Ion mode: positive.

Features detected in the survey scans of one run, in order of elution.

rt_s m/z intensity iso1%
1042 652.659 3.8e1 -
1042 635.615 3.5e1 -
1042 775.571 2.4e1 -
1042 112.085 1.9e1 -
1042 102.091 1.9e1 -
1043 591.554 4.2e1 -
1043 577.539 4.2e1 -
1043 589.543 4.2e1 -
1043 551.528 4.2e1 -
1043 692.701 3.7e1 -
1043 631.595 2.7e1 -
1043 484.381 2.4e1 -
1043 327.243 1.5e1 -
1043 540.544 4.6e1 -
1043 625.628 2.9e1 -
1043 671.603 2.5e1 -
1043 542.553 2.3e1 -
1043 466.422 1.9e1 -
1043 516.440 1.4e1 -
1044 672.624 3.4e1 -
1044 534.491 3.3e1 -
1044 617.571 3.3e1 -
1044 693.682 2.4e1 -
1044 415.295 2.4e1 -
1044 703.675 2.0e1 -
1044 728.570 1.3e1 -
1044 581.572 4.1e1 -
1044 621.416 3.0e1 -
1044 393.306 1.7e1 -
1045 548.508 4.7e1 -
1045 524.513 4.1e1 -
1045 704.698 3.1e1 -
1045 413.262 3.0e1 -
1045 667.693 2.6e1 -
1045 557.467 2.5e1 -
1045 559.483 2.4e1 -
1045 703.531 2.2e1 -
1045 394.337 1.9e1 -
1046 616.571 5.0e1 -
1046 601.533 3.5e1 -
1046 710.646 2.5e1 -
1046 575.403 1.4e1 -
1046 560.509 4.6e1 -
1046 546.498 3.7e1 -
1046 645.633 2.3e1 -
1046 570.599 1.9e1 -
1047 540.531 4.9e1 -
1047 686.634 3.6e1 -
1047 684.626 2.5e1 -
1047 480.431 1.9e1 -
1047 660.631 5.0e1 -
1047 357.261 4.7e1 -
1047 589.525 4.2e1 -
1047 413.273 3.9e1 -
1047 617.559 3.6e1 -
1047 537.501 3.3e1 -
1047 629.577 3.2e1 -
1047 517.458 1.8e1 -
1048 535.487 2.9e1 -
1048 657.600 2.8e1 -
1048 673.622 2.5e1 -
1048 124.086 1.6e1 -
1048 408.348 1.5e1 -
1048 577.533 4.7e1 -
1048 706.705 3.4e1 -
1048 631.595 3.2e1 -
1048 415.288 2.6e1 -
1048 519.456 2.2e1 -
1049 652.656 5.1e1 -
1049 635.621 4.1e1 -
1049 339.353 2.7e1 -
1049 158.965 1.4e1 -
1049 710.657 1.3e1 -
1049 644.604 4.4e1 -
1049 664.664 4.3e1 -
1049 709.499 4.2e1 -
1049 615.523 3.7e1 -
1050 565.538 4.5e1 -
1050 313.237 3.5e1 -
1050 749.480 2.7e1 -
1050 529.417 2.6e1 -
1050 777.525 1.6e1 -
1050 720.742 1.4e1 -
1050 674.644 4.9e1 -
1051 705.523 3.7e1 -
1051 698.212 2.9e1 -
1051 495.467 1.7e1 -
1051 652.668 4.4e1 -
1051 512.513 3.3e1 -
1051 547.490 3.0e1 -
1051 611.620 3.0e1 -
1051 559.481 2.6e1 -
1052 688.661 4.4e1 -
1052 551.523 4.2e1 -
1052 567.558 3.9e1 -
1052 385.295 3.5e1 -
1052 525.497 2.9e1 -
1052 545.472 1.9e1 -
1052 410.352 1.5e1 -
1052 722.499 1.3e1 -
